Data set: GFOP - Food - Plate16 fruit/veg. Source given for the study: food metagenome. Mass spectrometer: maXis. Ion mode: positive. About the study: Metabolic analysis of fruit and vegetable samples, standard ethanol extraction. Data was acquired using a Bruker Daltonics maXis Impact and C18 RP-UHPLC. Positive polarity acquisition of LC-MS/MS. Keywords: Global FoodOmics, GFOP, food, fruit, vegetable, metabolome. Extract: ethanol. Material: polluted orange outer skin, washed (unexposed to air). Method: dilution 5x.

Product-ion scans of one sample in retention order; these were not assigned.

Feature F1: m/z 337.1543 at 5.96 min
91.0553	29
120.0797	22
209.0944	13
211.0885	13
216.0855	14
222.0854	15
230.1180	18
233.0844	12
235.1067	15
252.1039	26
256.1032	74
258.1046	12
265.1074	29
270.1046	15
280.1053	26
281.1160	12
292.1018	120
299.1085	20
309.1271	12
323.1571	26
328.1502	43
337.1544	999

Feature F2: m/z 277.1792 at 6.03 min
79.0538	61
105.0709	141
111.0833	57
117.0699	48
119.0874	151
121.0994	66
131.0500	573
131.0880	65
132.0550	59
133.0835	65
133.1002	125
135.0789	74
142.0820	53
147.1156	75
159.0445	82
177.0542	47
189.0544	999
190.0576	144
203.1059	95
241.0347	51
260.0526	70
275.0740	105

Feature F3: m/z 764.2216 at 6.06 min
365.0629	92
380.0862	127
386.0836	27
395.1101	999
396.1133	158
578.1612	43
578.6629	32

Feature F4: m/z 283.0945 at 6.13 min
142.0644	22
167.0730	40
168.0811	102
180.0825	49
181.0890	999
182.0920	162
184.1079	21
194.0950	49
195.1042	24
196.1117	410
197.1165	59
201.0581	25
208.1144	22
224.1045	56
266.1522	22

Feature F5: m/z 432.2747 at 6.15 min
138.0920	45
154.0496	521
155.0530	54
164.0708	29
180.0659	47
182.0815	23
192.0639	25
210.0760	187
211.0792	27
228.0863	999
229.0893	117
372.2537	46
432.2736	888

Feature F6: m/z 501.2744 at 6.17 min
158.0598	93
177.0554	32
182.0952	103
196.1112	92
198.1251	34
200.1067	999
201.1095	256
226.1230	61
266.1584	58
268.1702	81
272.0540	201
273.0649	51
286.0715	53
287.0773	28
300.0880	89
313.1390	35

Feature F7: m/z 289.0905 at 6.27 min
131.0499	89
135.0403	43
147.0331	64
161.0572	41
168.0403	55
177.0065	44
177.0498	166
189.0523	149
202.0527	42
216.0642	84
219.0631	45
230.0434	97
237.0577	55
239.0510	62
245.0676	108
254.0701	80
255.0552	39
263.0757	92
273.0625	999
274.0659	135
280.0854	94
289.0904	372

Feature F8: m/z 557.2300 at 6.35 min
177.0552	30
187.0414	29
189.0543	700
190.0571	76
243.1010	345
244.1059	64
256.0623	74
257.0634	29
261.1118	550
262.1154	103
272.0553	53
274.0694	48
279.1214	34
283.0933	723
284.0968	67
301.1043	999
302.1077	82
340.1190	286
341.1219	56
537.2057	33
555.1187	125
555.2108	41

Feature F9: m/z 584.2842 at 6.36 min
177.0552	44
189.0547	999
190.0574	128
243.1014	657
244.1014	100
259.0977	49
261.1118	991
262.1149	172
264.1341	64
266.1535	108
268.1353	40
273.0611	40
274.0716	117
279.1274	41
282.1487	69
286.0710	135
287.0750	77
288.0899	66
302.0619	69
558.0211	49
567.2168	49
570.1055	65

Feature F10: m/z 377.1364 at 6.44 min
93.0682	69
107.0867	137
119.0482	52
135.1142	226
153.1274	317
163.0395	999
164.0423	106
175.0391	142
199.0398	54
201.0550	74
202.0585	47
213.0570	63
215.0704	48
220.0192	53
223.0616	54
224.0053	306
225.0135	68
242.0132	70
295.0144	71
377.1357	58

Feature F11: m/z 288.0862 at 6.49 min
115.0562	35
131.0494	51
135.0461	53
136.9313	19
161.0606	44
189.0533	107
199.0674	26
201.0536	112
216.0642	35
217.0710	26
219.0635	84
227.0524	20
230.0440	60
241.0363	19
242.0757	34
243.0903	19
245.0699	149
270.0746	18
271.0804	34
273.0628	792
274.0665	104
288.0858	999

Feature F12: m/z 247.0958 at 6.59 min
103.0560	115
131.0497	478
132.0549	97
147.0439	190
159.0493	66
173.0593	49
175.0378	999
176.0438	114
187.0397	49
189.0564	280
190.0597	45
211.0247	76
229.0829	69
247.0977	160

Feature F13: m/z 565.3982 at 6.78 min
189.0551	41
243.1014	26
256.1568	27
261.1133	35
265.1642	57
266.1542	40
268.1694	62
314.1896	72
314.6910	41
321.7019	73
322.2032	45
339.1484	26
347.2322	27
356.2368	999
356.7384	519
357.2397	157
365.2413	258
365.7437	132
366.2458	42
367.7449	30
456.3152	51
456.8153	41

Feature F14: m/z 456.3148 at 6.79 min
237.1339	36
241.1564	999
242.1593	94
247.1536	75
256.1619	48
259.1658	268
260.1729	28
265.1647	86
313.1547	26
314.1878	147
314.6923	26
315.1929	41
321.7033	32
322.2030	66
356.2363	454
356.7391	326
357.2403	59
357.7487	37
358.2309	30
365.2400	104
365.7416	104
453.2236	51

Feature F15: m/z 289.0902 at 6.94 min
131.0493	34
135.0460	32
161.0588	34
189.0516	31
201.0571	41
216.0679	34
219.0639	51
230.0444	111
240.0645	33
245.0703	136
273.0624	999
274.0665	191
275.0650	45
289.0892	191

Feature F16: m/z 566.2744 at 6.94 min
182.0975	35
187.0375	63
189.0540	595
190.0549	48
196.1152	35
198.1290	55
200.1072	48
201.0551	74
212.1078	38
243.1014	999
244.1043	158
248.1400	33
250.1572	44
261.1103	323
262.1147	56
264.1393	87
266.1552	92
267.1584	47
268.1698	169
269.1734	41
284.1638	46
286.0715	33

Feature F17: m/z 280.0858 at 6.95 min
103.0571	61
107.0870	41
131.0482	509
132.0550	68
158.9953	48
159.0410	97
161.0636	45
163.1143	50
177.0538	60
188.9998	43
189.0543	999
190.0567	129
219.1695	92

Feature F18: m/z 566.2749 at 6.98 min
182.0962	71
189.0546	449
196.1064	89
198.0914	86
210.0897	242
219.0639	999
220.0652	75
238.1588	86
243.1006	782
244.1024	123
251.1289	77
261.1101	251
264.1458	82
266.1526	492
267.1580	122
268.1665	152
284.1650	108
286.0722	116
291.1201	115
356.2379	99
461.2574	77
531.2968	105

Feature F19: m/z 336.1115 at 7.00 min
107.0842	108
131.0485	134
147.0312	161
159.0408	97
168.0436	131
177.0486	999
186.0565	226
189.0529	355
203.0331	214
215.0332	225
234.0402	246
243.0414	466
260.0521	534
267.0133	109
269.0566	442
275.0566	88
277.0012	100
293.0264	100
295.0121	221
299.0607	141
317.0688	544
318.0695	100

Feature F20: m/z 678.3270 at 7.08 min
135.1176	41
136.1208	45
153.1281	373
154.1288	28
189.0544	193
190.0572	25
203.0337	999
204.0372	196
215.0303	117
243.1007	246
244.1095	57
261.1135	280
262.1160	50
289.0947	43
335.2586	95
337.1387	47
355.1507	42
455.1746	25
463.1403	90
464.1410	30

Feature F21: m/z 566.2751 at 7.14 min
131.0499	29
187.0384	25
189.0545	999
190.0576	122
201.0550	34
203.0703	24
219.0647	82
243.1016	387
244.1047	62
261.1118	310
262.1156	60
266.1532	23
273.1122	31

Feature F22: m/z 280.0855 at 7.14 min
131.0480	357
132.0536	60
133.1018	51
145.1005	67
147.0329	94
159.0433	87
159.1186	86
160.0493	49
161.0641	64
165.0427	51
172.0494	51
177.0494	124
186.1394	63
189.0550	999
190.0589	66
201.1644	416
202.1653	60
228.0503	89
229.0452	50
237.0560	154
255.0600	65
263.0777	81

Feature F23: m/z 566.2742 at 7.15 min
131.0496	23
177.0549	20
187.0396	30
189.0544	999
190.0581	128
201.0553	34
203.0700	23
219.0640	23
243.1015	458
244.1049	77
261.1115	669
262.1151	120
279.1201	38
521.2167	21

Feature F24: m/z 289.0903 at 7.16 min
135.0457	67
138.0937	64
161.0611	141
177.0475	110
189.0541	263
216.0595	50
219.0647	96
230.0435	158
237.0512	51
244.0603	62
245.0690	228
246.0761	61
263.0803	49
270.0759	62
273.0634	999
274.0669	229
275.0699	82
289.0897	255

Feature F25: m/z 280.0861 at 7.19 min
105.0732	53
129.0226	76
131.0494	487
137.0962	54
144.0574	51
147.0327	74
151.0388	63
159.0383	70
172.0495	66
177.0502	159
189.0547	999
190.0555	121
191.0573	51
219.1732	138
237.0580	140
246.0539	70
254.0716	54
255.0570	92
262.0703	65
263.0753	121
265.0508	46

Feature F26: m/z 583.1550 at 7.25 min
189.0551	78
243.1007	34
261.1123	23
266.1555	12
270.0760	17
272.0586	11
288.0890	28
289.0900	11
313.0875	12
314.0811	72
315.0838	14
365.1439	13
558.0229	25
567.1350	12
568.1295	27
569.1375	11
581.3795	12
583.1520	999

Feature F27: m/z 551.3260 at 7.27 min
182.0955	99
183.1013	56
185.1169	53
189.0556	182
194.0968	125
196.1118	59
198.1288	198
200.1057	217
212.1080	259
217.0502	52
219.0643	882
220.0679	120
224.1094	44
243.1018	69
250.1582	110
261.1084	94
264.1406	47
266.1542	115
267.1553	56
268.1702	999
269.1721	156
291.1234	108

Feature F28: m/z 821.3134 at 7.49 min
189.0547	10
243.1027	21
261.1131	23
262.1166	13
265.0835	13
275.1262	19
283.0935	337
284.0982	54
285.0984	8
301.1045	59
302.1039	8
319.1138	9
525.1898	32
526.1959	14
543.1984	272
544.2021	93
545.2058	23
561.2102	130
562.2114	32
563.2195	8
579.2202	9
821.3135	999

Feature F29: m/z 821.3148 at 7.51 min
189.0549	18
243.1017	19
244.1047	8
261.1108	44
262.1156	29
283.0936	115
284.0960	18
285.1020	5
301.1031	72
302.1067	13
525.1898	9
543.2004	79
544.2028	24
545.2075	5
561.2106	231
562.2142	71
563.2155	15
821.3145	999

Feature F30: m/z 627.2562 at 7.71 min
215.0328	47
255.0975	169
256.1058	48
283.0931	556
284.0978	133
367.1572	168
435.2148	209
436.2257	123
437.2203	54
540.0075	53
542.0115	130
560.0248	70
624.0333	999
625.0309	152
627.2571	305
